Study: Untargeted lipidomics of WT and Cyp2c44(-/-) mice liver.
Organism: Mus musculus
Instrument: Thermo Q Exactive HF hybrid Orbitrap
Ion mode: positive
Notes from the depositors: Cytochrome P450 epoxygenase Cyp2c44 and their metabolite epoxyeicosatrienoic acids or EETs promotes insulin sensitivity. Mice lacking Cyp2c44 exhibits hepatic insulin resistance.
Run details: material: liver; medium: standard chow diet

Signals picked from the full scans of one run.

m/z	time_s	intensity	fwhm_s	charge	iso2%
367.2606	310	1.2e6	9	-	-
316.2845	310	1.1e6	5	-	-
618.3943	311	6.1e6	5	1	-
636.3876	311	2.6e6	6	1	-
622.3719	311	1.9e6	8	1	-
484.3993	311	1.5e6	5	1	-
528.3907	311	1.1e6	5	-	-
640.3796	311	1.0e6	4	-	-
736.4406	311	1.0e6	9	1	-
544.3361	312	6.4e6	3	1	-
596.3554	312	4.7e6	5	-	-
402.3572	312	3.2e6	5	1	-
372.2891	312	2.9e6	3	-	-
560.3108	312	1.8e6	3	-	-
650.4029	312	1.0e6	5	-	-
610.3726	313	2.0e6	5	-	-
493.6125	314	7.2e6	7	-	-
499.0852	314	6.2e6	6	-	-
500.0972	314	1.7e6	7	-	-
496.1341	315	7.7e6	4	1	-
499.1083	315	6.5e6	5	-	-
426.3569	315	6.0e6	8	1	-
494.5886	315	2.7e6	3	-	-
500.1202	315	1.6e6	5	-	-
568.3594	315	1.6e6	4	-	-
248.1646	315	1.3e6	5	-	-
1486.9998	315	3.2e6	4	1	49
247.9136	315	2.1e6	4	-	-
247.9217	315	1.1e6	5	-	-
497.3743	316	8.7e6	5	-	-
492.3240	316	6.2e6	5	1	-
478.3256	316	2.2e6	6	-	-
475.2945	316	1.6e6	7	-	-
300.9869	316	9.4e5	4	-	-
530.3232	317	2.5e6	5	-	-
1013.6554	317	2.3e6	7	1	-
970.6301	317	1.9e6	4	-	-
1075.6925	318	6.8e6	4	1	19
534.2941	318	5.7e6	5	1	-
479.4322	318	1.7e6	5	-	-
554.3080	318	1.6e6	4	-	-
690.3697	318	9.5e5	9	-	-
418.3669	319	3.4e6	5	-	-
309.2421	319	2.3e6	5	-	-
341.3048	319	2.1e6	5	-	-
416.3365	319	1.4e6	7	-	-
487.3530	319	1.2e6	4	-	-
484.3989	319	1.2e6	9	-	-
744.4459	319	9.2e5	5	1	-
602.3424	320	6.2e6	4	1	-
311.2941	320	5.5e6	5	1	-
328.3208	320	3.5e6	6	-	-
572.3703	320	2.2e6	5	-	-
584.3550	320	2.2e6	5	-	-
690.3966	320	1.6e6	4	-	-
680.4136	320	1.4e6	7	1	-
426.3927	320	1.3e6	6	1	-
732.4449	320	1.0e6	6	1	-
358.3311	320	9.0e5	4	-	-
980.6228	321	2.1e6	4	1	-
674.4045	321	1.5e6	7	1	-
598.3701	321	1.4e6	5	-	-
388.3419	321	1.1e6	5	-	-
409.3310	321	9.9e5	6	-	-
444.3677	322	3.6e6	7	1	-
949.6254	322	3.6e6	6	1	14
966.5189	322	2.8e6	13	1	17
1033.6466	322	2.6e6	5	1	-
523.4563	322	1.7e6	7	1	-
1360.8609	323	4.3e6	5	1	-
436.2811	323	3.3e6	5	1	-
379.3201	323	3.2e6	9	1	-
313.2732	323	3.1e6	7	1	-
608.3916	323	2.5e6	5	1	-
476.2728	323	2.1e6	6	1	-
301.2159	323	2.1e6	6	1	-
424.2436	323	1.9e6	6	2	-
662.4029	323	1.6e6	8	1	-
490.3886	323	1.4e6	5	1	-
480.1562	323	9.7e5	4	-	-
1121.6978	323	9.6e5	4	-	-
982.6849	324	7.5e6	4	1	20
414.3571	324	3.3e6	7	1	-
482.3237	324	3.0e6	5	1	-
618.3947	324	2.1e6	8	1	-
551.3797	324	2.0e6	5	1	-
664.4186	324	1.4e6	6	1	-
348.2892	324	9.6e5	4	-	-
1050.7473	325	4.3e6	5	1	-
590.3810	325	2.1e6	5	-	-
688.4193	325	1.3e6	8	1	-
1047.6631	325	1.2e6	5	1	-
303.2317	326	9.4e6	6	1	-
644.4095	326	5.8e6	5	1	11
285.2211	326	4.8e6	7	1	-
522.1328	326	1.6e6	6	-	-
1115.7243	326	1.3e6	5	-	-
1017.6879	326	1.1e6	6	-	-
470.3830	326	1.1e6	28	-	-
522.5650	326	9.1e5	5	-	-
